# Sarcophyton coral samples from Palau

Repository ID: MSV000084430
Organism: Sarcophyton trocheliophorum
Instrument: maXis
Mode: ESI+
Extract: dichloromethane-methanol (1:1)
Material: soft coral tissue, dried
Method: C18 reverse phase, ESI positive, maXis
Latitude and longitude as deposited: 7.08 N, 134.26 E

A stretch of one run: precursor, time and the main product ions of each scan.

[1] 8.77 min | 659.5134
| m/z | rel. int. |
|---|---|
| 262.2370 | 69 |
| 263.2407 | 18 |
| 296.2456 | 20 |
| 341.1984 | 15 |
| 369.1940 | 10 |
| 516.4748 | 84 |
| 517.4759 | 28 |
| 534.4846 | 100 |
| 535.4879 | 40 |
| 657.4339 | 46 |

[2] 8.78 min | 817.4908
| m/z | rel. int. |
|---|---|
| 146.9552 | 11 |
| 184.0512 | 72 |
| 474.1582 | 20 |
| 515.2564 | 11 |
| 543.2935 | 12 |
| 635.5374 | 11 |
| 759.5334 | 21 |
| 815.5493 | 10 |
| 815.6099 | 8 |
| 817.4923 | 100 |

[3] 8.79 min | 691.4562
| m/z | rel. int. |
|---|---|
| 139.0482 | 8 |
| 339.1827 | 8 |
| 341.1966 | 11 |
| 369.1948 | 47 |
| 370.1992 | 13 |
| 387.2063 | 100 |
| 388.2086 | 21 |
| 689.4459 | 13 |
| 689.5133 | 10 |
| 691.4565 | 67 |

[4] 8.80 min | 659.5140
| m/z | rel. int. |
|---|---|
| 262.2375 | 70 |
| 263.2404 | 16 |
| 296.2451 | 21 |
| 341.1981 | 20 |
| 355.1781 | 16 |
| 516.4744 | 84 |
| 517.4776 | 33 |
| 534.4852 | 100 |
| 535.4905 | 39 |
| 657.4270 | 21 |

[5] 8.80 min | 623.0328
| m/z | rel. int. |
|---|---|
| 393.9627 | 15 |
| 413.9697 | 12 |
| 415.9680 | 11 |
| 455.9821 | 13 |
| 475.9898 | 15 |
| 477.9843 | 29 |
| 540.0031 | 77 |
| 541.0059 | 8 |
| 558.0148 | 28 |
| 623.0316 | 100 |

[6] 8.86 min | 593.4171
| m/z | rel. int. |
|---|---|
| 205.0630 | 8 |
| 307.1757 | 6 |
| 341.1995 | 6 |
| 463.3138 | 8 |
| 491.3088 | 100 |
| 492.3118 | 33 |
| 493.3143 | 5 |
| 575.4058 | 9 |
| 576.4078 | 5 |
| 593.4181 | 19 |

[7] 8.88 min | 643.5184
| m/z | rel. int. |
|---|---|
| 262.2368 | 60 |
| 263.2406 | 11 |
| 280.2498 | 22 |
| 500.4792 | 91 |
| 501.4824 | 35 |
| 502.4925 | 19 |
| 518.4897 | 100 |
| 519.4941 | 38 |
| 520.5021 | 18 |
| 641.4179 | 13 |

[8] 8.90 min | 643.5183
| m/z | rel. int. |
|---|---|
| 262.2373 | 57 |
| 263.2408 | 13 |
| 280.2493 | 23 |
| 500.4792 | 93 |
| 501.4819 | 36 |
| 502.4900 | 10 |
| 518.4899 | 100 |
| 519.4929 | 38 |
| 520.5015 | 11 |
| 641.4235 | 5 |

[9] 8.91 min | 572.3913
| m/z | rel. int. |
|---|---|
| 121.0713 | 16 |
| 133.0726 | 19 |
| 147.0907 | 16 |
| 248.1096 | 20 |
| 266.1228 | 15 |
| 274.2007 | 20 |
| 400.2406 | 20 |
| 460.2610 | 17 |
| 569.4130 | 24 |
| 572.3911 | 100 |

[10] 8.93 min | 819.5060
| m/z | rel. int. |
|---|---|
| 104.0750 | 13 |
| 184.0506 | 30 |
| 517.2750 | 18 |
| 518.2750 | 7 |
| 543.2919 | 9 |
| 798.5921 | 17 |
| 799.5980 | 13 |
| 816.6022 | 60 |
| 817.6046 | 40 |
| 819.5068 | 100 |

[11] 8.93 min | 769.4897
| m/z | rel. int. |
|---|---|
| 184.0506 | 100 |
| 185.0533 | 5 |
| 339.2790 | 2 |
| 493.2741 | 3 |
| 517.2744 | 4 |
| 625.5189 | 12 |
| 626.5243 | 7 |
| 627.5220 | 2 |
| 766.5786 | 3 |
| 769.4882 | 24 |

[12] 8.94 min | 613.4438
| m/z | rel. int. |
|---|---|
| 84.9928 | 6 |
| 295.1774 | 11 |
| 311.1485 | 13 |
| 341.1984 | 7 |
| 357.1931 | 22 |
| 567.3991 | 9 |
| 610.5026 | 24 |
| 611.4265 | 43 |
| 611.5079 | 13 |
| 613.4429 | 100 |

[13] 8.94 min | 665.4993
| m/z | rel. int. |
|---|---|
| 129.9735 | 15 |
| 147.9869 | 80 |
| 329.1017 | 9 |
| 538.5160 | 16 |
| 540.4721 | 83 |
| 541.4764 | 31 |
| 558.4842 | 95 |
| 559.4871 | 32 |
| 663.4567 | 10 |
| 665.5004 | 100 |

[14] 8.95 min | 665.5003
| m/z | rel. int. |
|---|---|
| 129.9740 | 17 |
| 147.9871 | 91 |
| 538.5173 | 19 |
| 539.5193 | 6 |
| 540.4726 | 92 |
| 541.4757 | 33 |
| 558.4841 | 84 |
| 559.4875 | 39 |
| 560.4905 | 8 |
| 665.5004 | 100 |

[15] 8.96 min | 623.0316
| m/z | rel. int. |
|---|---|
| 262.2359 | 18 |
| 393.9642 | 18 |
| 413.9711 | 10 |
| 455.9827 | 16 |
| 475.9883 | 17 |
| 477.9847 | 32 |
| 540.0031 | 87 |
| 541.0053 | 11 |
| 558.0157 | 30 |
| 623.0322 | 100 |

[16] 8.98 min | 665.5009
| m/z | rel. int. |
|---|---|
| 129.9738 | 17 |
| 147.9867 | 89 |
| 538.5174 | 13 |
| 540.4722 | 89 |
| 541.4762 | 36 |
| 542.4803 | 6 |
| 558.4841 | 98 |
| 559.4876 | 40 |
| 560.4955 | 7 |
| 665.4999 | 100 |

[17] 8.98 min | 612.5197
| m/z | rel. int. |
|---|---|
| 84.9927 | 15 |
| 144.0754 | 3 |
| 177.1402 | 5 |
| 195.1526 | 7 |
| 239.2183 | 4 |
| 257.2314 | 3 |
| 297.1924 | 23 |
| 298.1976 | 5 |
| 610.5057 | 8 |
| 612.5197 | 100 |

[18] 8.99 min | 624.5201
| m/z | rel. int. |
|---|---|
| 207.1539 | 2 |
| 262.2364 | 3 |
| 393.9617 | 3 |
| 455.9835 | 3 |
| 475.9899 | 3 |
| 477.9843 | 4 |
| 540.0036 | 12 |
| 558.0135 | 4 |
| 622.0289 | 100 |
| 624.5201 | 18 |

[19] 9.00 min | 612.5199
| m/z | rel. int. |
|---|---|
| 84.9930 | 18 |
| 144.0750 | 5 |
| 177.1407 | 5 |
| 195.1530 | 8 |
| 239.2197 | 4 |
| 257.2326 | 4 |
| 297.1926 | 27 |
| 298.1958 | 5 |
| 610.5026 | 5 |
| 612.5195 | 100 |

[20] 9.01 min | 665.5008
| m/z | rel. int. |
|---|---|
| 129.9739 | 16 |
| 147.9869 | 93 |
| 538.5158 | 17 |
| 539.5212 | 7 |
| 540.4730 | 79 |
| 541.4768 | 34 |
| 558.4847 | 91 |
| 559.4885 | 39 |
| 560.4904 | 9 |
| 665.4999 | 100 |

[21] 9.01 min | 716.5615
| m/z | rel. int. |
|---|---|
| 184.0509 | 92 |
| 250.2367 | 9 |
| 262.2372 | 100 |
| 263.2403 | 21 |
| 280.2489 | 12 |
| 516.4736 | 24 |
| 517.4772 | 9 |
| 518.4889 | 8 |
| 534.4855 | 16 |
| 696.5419 | 7 |

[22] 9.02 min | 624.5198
| m/z | rel. int. |
|---|---|
| 207.1535 | 3 |
| 262.2372 | 3 |
| 393.9632 | 3 |
| 455.9828 | 3 |
| 475.9911 | 3 |
| 477.9844 | 5 |
| 540.0032 | 12 |
| 558.0151 | 4 |
| 622.0287 | 100 |
| 624.5203 | 23 |

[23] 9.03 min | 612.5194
| m/z | rel. int. |
|---|---|
| 84.9928 | 17 |
| 144.0754 | 4 |
| 177.1401 | 6 |
| 195.1528 | 8 |
| 239.2192 | 4 |
| 257.2315 | 5 |
| 297.1926 | 26 |
| 298.1955 | 5 |
| 355.1784 | 3 |
| 612.5197 | 100 |

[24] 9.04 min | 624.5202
| m/z | rel. int. |
|---|---|
| 165.1391 | 3 |
| 207.1546 | 4 |
| 393.9619 | 3 |
| 455.9819 | 3 |
| 475.9890 | 3 |
| 477.9843 | 4 |
| 540.0039 | 13 |
| 558.0160 | 4 |
| 622.0289 | 100 |
| 624.5201 | 24 |

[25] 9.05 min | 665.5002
| m/z | rel. int. |
|---|---|
| 129.9739 | 16 |
| 147.9870 | 89 |
| 343.2128 | 9 |
| 538.5165 | 18 |
| 540.4733 | 89 |
| 541.4753 | 28 |
| 558.4844 | 94 |
| 559.4875 | 38 |
| 663.4592 | 8 |
| 665.5010 | 100 |

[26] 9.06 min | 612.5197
| m/z | rel. int. |
|---|---|
| 84.9930 | 17 |
| 144.0751 | 4 |
| 177.1409 | 6 |
| 195.1532 | 8 |
| 239.2187 | 4 |
| 257.2308 | 4 |
| 297.1927 | 26 |
| 298.1960 | 5 |
| 610.5026 | 2 |
| 612.5195 | 100 |

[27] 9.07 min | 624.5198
| m/z | rel. int. |
|---|---|
| 165.1394 | 2 |
| 207.1540 | 3 |
| 393.9614 | 3 |
| 455.9807 | 2 |
| 475.9909 | 2 |
| 477.9852 | 4 |
| 540.0034 | 10 |
| 558.0143 | 4 |
| 622.0290 | 100 |
| 624.5192 | 22 |

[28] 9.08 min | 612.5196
| m/z | rel. int. |
|---|---|
| 84.9929 | 18 |
| 144.0751 | 4 |
| 177.1404 | 6 |
| 195.1530 | 8 |
| 239.2190 | 3 |
| 257.2315 | 4 |
| 297.1926 | 24 |
| 298.1965 | 5 |
| 356.2702 | 2 |
| 612.5197 | 100 |

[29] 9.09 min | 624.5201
| m/z | rel. int. |
|---|---|
| 165.1387 | 2 |
| 207.1532 | 3 |
| 393.9625 | 3 |
| 455.9817 | 3 |
| 475.9894 | 3 |
| 477.9846 | 5 |
| 540.0026 | 13 |
| 558.0142 | 5 |
| 622.0287 | 100 |
| 624.5192 | 26 |

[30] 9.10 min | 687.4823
| m/z | rel. int. |
|---|---|
| 169.9719 | 9 |
| 341.1978 | 8 |
| 401.2224 | 59 |
| 402.2253 | 13 |
| 432.2444 | 7 |
| 627.4539 | 7 |
| 684.4796 | 4 |
| 685.4509 | 9 |
| 685.5088 | 5 |
| 687.4827 | 100 |

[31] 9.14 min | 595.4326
| m/z | rel. int. |
|---|---|
| 107.0538 | 4 |
| 213.0537 | 3 |
| 311.1872 | 4 |
| 339.1826 | 13 |
| 340.1843 | 5 |
| 341.1968 | 15 |
| 481.2768 | 3 |
| 592.3892 | 10 |
| 593.4100 | 38 |
| 595.4320 | 100 |

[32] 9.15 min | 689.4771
| m/z | rel. int. |
|---|---|
| 169.9705 | 11 |
| 339.1795 | 4 |
| 341.1987 | 12 |
| 401.2221 | 70 |
| 402.2257 | 15 |
| 432.2453 | 6 |
| 686.4675 | 6 |
| 686.5264 | 5 |
| 687.4778 | 100 |
| 689.4857 | 19 |

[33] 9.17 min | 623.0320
| m/z | rel. int. |
|---|---|
| 393.9636 | 17 |
| 413.9699 | 13 |
| 415.9654 | 12 |
| 455.9815 | 16 |
| 475.9899 | 20 |
| 477.9857 | 36 |
| 540.0038 | 86 |
| 541.0060 | 8 |
| 558.0142 | 29 |
| 623.0321 | 100 |

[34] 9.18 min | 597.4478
| m/z | rel. int. |
|---|---|
| 121.0710 | 9 |
| 147.0898 | 9 |
| 173.1096 | 12 |
| 269.2118 | 9 |
| 311.1866 | 9 |
| 339.1823 | 25 |
| 341.1978 | 47 |
| 594.4080 | 14 |
| 595.4294 | 95 |
| 597.4470 | 100 |

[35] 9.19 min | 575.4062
| m/z | rel. int. |
|---|---|
| 107.0544 | 6 |
| 121.0712 | 4 |
| 133.0735 | 3 |
| 145.0741 | 3 |
| 159.0914 | 4 |
| 197.1119 | 3 |
| 289.1633 | 32 |
| 290.1674 | 5 |
| 325.2027 | 15 |
| 575.4057 | 100 |

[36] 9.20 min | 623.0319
| m/z | rel. int. |
|---|---|
| 393.9629 | 17 |
| 413.9696 | 13 |
| 415.9650 | 11 |
| 455.9812 | 15 |
| 475.9872 | 19 |
| 477.9841 | 35 |
| 540.0038 | 91 |
| 541.0052 | 11 |
| 558.0146 | 29 |
| 623.0309 | 100 |

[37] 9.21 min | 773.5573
| m/z | rel. int. |
|---|---|
| 184.0507 | 100 |
| 185.0536 | 5 |
| 770.5654 | 2 |
| 771.5096 | 5 |
| 773.5565 | 36 |

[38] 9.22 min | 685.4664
| m/z | rel. int. |
|---|---|
| 297.1713 | 1 |
| 369.1947 | 17 |
| 370.1976 | 4 |
| 387.2043 | 2 |
| 401.2219 | 2 |
| 429.2182 | 9 |
| 430.2268 | 2 |
| 625.4430 | 6 |
| 626.4462 | 2 |
| 685.4662 | 100 |

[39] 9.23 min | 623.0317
| m/z | rel. int. |
|---|---|
| 331.9430 | 11 |
| 393.9634 | 17 |
| 413.9699 | 14 |
| 415.9644 | 11 |
| 455.9822 | 16 |
| 475.9893 | 16 |
| 477.9845 | 32 |
| 540.0034 | 80 |
| 558.0127 | 28 |
| 623.0324 | 100 |

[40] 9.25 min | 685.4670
| m/z | rel. int. |
|---|---|
| 213.1081 | 1 |
| 329.2000 | 2 |
| 369.1946 | 20 |
| 370.1979 | 5 |
| 387.2060 | 2 |
| 429.2185 | 9 |
| 430.2210 | 2 |
| 625.4442 | 6 |
| 626.4480 | 2 |
| 685.4667 | 100 |

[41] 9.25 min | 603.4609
| m/z | rel. int. |
|---|---|
| 169.0772 | 42 |
| 195.0946 | 58 |
| 197.0744 | 98 |
| 213.1078 | 88 |
| 253.1423 | 31 |
| 279.1592 | 76 |
| 297.1713 | 79 |
| 311.1877 | 42 |
| 329.1989 | 100 |
| 347.2110 | 30 |

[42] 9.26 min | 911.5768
| m/z | rel. int. |
|---|---|
| 104.0741 | 1 |
| 313.2592 | 1 |
| 655.3320 | 3 |
| 656.3395 | 1 |
| 659.3645 | 6 |
| 660.3646 | 2 |
| 661.3693 | 1 |
| 685.4696 | 1 |
| 749.5168 | 1 |
| 911.5767 | 100 |

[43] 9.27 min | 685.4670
| m/z | rel. int. |
|---|---|
| 329.2015 | 1 |
| 369.1946 | 21 |
| 370.1979 | 5 |
| 387.2065 | 3 |
| 401.2208 | 5 |
| 429.2173 | 10 |
| 430.2235 | 2 |
| 625.4428 | 6 |
| 626.4470 | 2 |
| 685.4663 | 100 |

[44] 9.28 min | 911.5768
| m/z | rel. int. |
|---|---|
| 104.0737 | 2 |
| 132.0734 | 1 |
| 415.1674 | 2 |
| 471.2333 | 2 |
| 527.2952 | 2 |
| 563.2266 | 1 |
| 655.3286 | 2 |
| 659.3608 | 5 |
| 660.3645 | 2 |
| 911.5763 | 100 |

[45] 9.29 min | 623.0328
| m/z | rel. int. |
|---|---|
| 393.9615 | 15 |
| 413.9685 | 9 |
| 415.9657 | 8 |
| 455.9821 | 14 |
| 475.9881 | 17 |
| 477.9838 | 29 |
| 540.0037 | 79 |
| 541.0063 | 9 |
| 558.0158 | 26 |
| 623.0319 | 100 |

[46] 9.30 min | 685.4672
| m/z | rel. int. |
|---|---|
| 213.1072 | 1 |
| 369.1950 | 21 |
| 370.1974 | 5 |
| 387.2057 | 3 |
| 401.2241 | 3 |
| 429.2181 | 10 |
| 430.2220 | 2 |
| 625.4427 | 7 |
| 626.4459 | 3 |
| 685.4670 | 100 |

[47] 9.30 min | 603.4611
| m/z | rel. int. |
|---|---|
| 195.0961 | 51 |
| 197.0744 | 93 |
| 213.1069 | 66 |
| 225.0558 | 100 |
| 279.1585 | 57 |
| 297.1706 | 75 |
| 329.1997 | 83 |
| 493.2739 | 59 |
| 600.4611 | 82 |
| 601.4402 | 85 |

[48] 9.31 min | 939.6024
| m/z | rel. int. |
|---|---|
| 415.1686 | 1 |
| 527.2955 | 1 |
| 528.2981 | 1 |
| 645.2256 | 1 |
| 661.4046 | 1 |
| 681.5847 | 1 |
| 682.5779 | 1 |
| 774.5528 | 2 |
| 937.5876 | 3 |
| 939.6024 | 100 |

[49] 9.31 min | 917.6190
| m/z | rel. int. |
|---|---|
| 415.1681 | 94 |
| 416.1700 | 25 |
| 471.2329 | 86 |
| 472.2355 | 23 |
| 527.2968 | 100 |
| 528.3014 | 32 |
| 563.2244 | 25 |
| 581.2358 | 31 |
| 637.2996 | 22 |
| 675.3552 | 19 |

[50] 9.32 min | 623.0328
| m/z | rel. int. |
|---|---|
| 393.9629 | 15 |
| 413.9695 | 9 |
| 415.9651 | 9 |
| 455.9810 | 12 |
| 475.9884 | 15 |
| 477.9847 | 30 |
| 540.0042 | 75 |
| 541.0084 | 8 |
| 558.0148 | 25 |
| 623.0323 | 100 |

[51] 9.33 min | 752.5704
| m/z | rel. int. |
|---|---|
| 179.1567 | 25 |
| 257.2104 | 82 |
| 274.2380 | 43 |
| 275.2232 | 37 |
| 280.2487 | 100 |
| 281.2519 | 23 |
| 376.3120 | 28 |
| 554.4921 | 65 |
| 555.4955 | 31 |
| 572.5023 | 41 |

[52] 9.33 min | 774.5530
| m/z | rel. int. |
|---|---|
| 184.0508 | 21 |
| 185.0552 | 1 |
| 346.2620 | 1 |
| 494.3031 | 1 |
| 594.4861 | 1 |
| 612.4954 | 2 |
| 771.5119 | 1 |
| 772.5098 | 1 |
| 772.6240 | 1 |
| 774.5531 | 100 |

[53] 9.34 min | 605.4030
| m/z | rel. int. |
|---|---|
| 207.0452 | 11 |
| 225.0568 | 37 |
| 226.0584 | 5 |
| 433.2488 | 12 |
| 493.2714 | 9 |
| 545.3787 | 24 |
| 546.3832 | 9 |
| 602.4387 | 9 |
| 603.4470 | 5 |
| 605.4017 | 100 |

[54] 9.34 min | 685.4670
| m/z | rel. int. |
|---|---|
| 369.1949 | 17 |
| 401.2229 | 7 |
| 429.2183 | 22 |
| 430.2255 | 7 |
| 516.3251 | 3 |
| 625.4404 | 6 |
| 626.4485 | 3 |
| 628.4574 | 5 |
| 682.5989 | 4 |
| 685.4656 | 100 |

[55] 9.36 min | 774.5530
| m/z | rel. int. |
|---|---|
| 184.0507 | 16 |
| 185.0533 | 1 |
| 346.2614 | 1 |
| 494.3056 | 1 |
| 612.4933 | 2 |
| 613.4990 | 1 |
| 771.5420 | 1 |
| 772.5201 | 1 |
| 772.6212 | 1 |
| 774.5528 | 100 |

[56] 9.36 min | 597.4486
| m/z | rel. int. |
|---|---|
| 308.1983 | 5 |
| 339.1832 | 4 |
| 341.1985 | 20 |
| 342.2030 | 5 |
| 381.2315 | 6 |
| 495.3419 | 3 |
| 509.3561 | 8 |
| 551.4082 | 4 |
| 595.4489 | 40 |
| 597.4482 | 100 |

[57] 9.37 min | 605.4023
| m/z | rel. int. |
|---|---|
| 207.0450 | 10 |
| 225.0573 | 41 |
| 226.0596 | 5 |
| 433.2488 | 13 |
| 493.2743 | 10 |
| 545.3789 | 22 |
| 546.3810 | 8 |
| 602.4395 | 30 |
| 603.4412 | 16 |
| 605.4018 | 100 |

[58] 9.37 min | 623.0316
| m/z | rel. int. |
|---|---|
| 331.9427 | 8 |
| 393.9641 | 17 |
| 413.9700 | 10 |
| 415.9650 | 9 |
| 455.9826 | 16 |
| 475.9895 | 18 |
| 477.9845 | 31 |
| 540.0037 | 83 |
| 558.0164 | 28 |
| 623.0317 | 100 |

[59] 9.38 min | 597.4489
| m/z | rel. int. |
|---|---|
| 308.1979 | 2 |
| 313.1852 | 1 |
| 339.1817 | 3 |
| 341.1985 | 11 |
| 342.2006 | 2 |
| 381.2316 | 2 |
| 495.3386 | 5 |
| 496.3455 | 2 |
| 595.4515 | 30 |
| 597.4484 | 100 |

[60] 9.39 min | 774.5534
| m/z | rel. int. |
|---|---|
| 184.0508 | 100 |
| 185.0528 | 6 |
| 471.3243 | 12 |
| 472.3309 | 3 |
| 771.5584 | 2 |
| 772.6225 | 5 |
| 774.5557 | 69 |
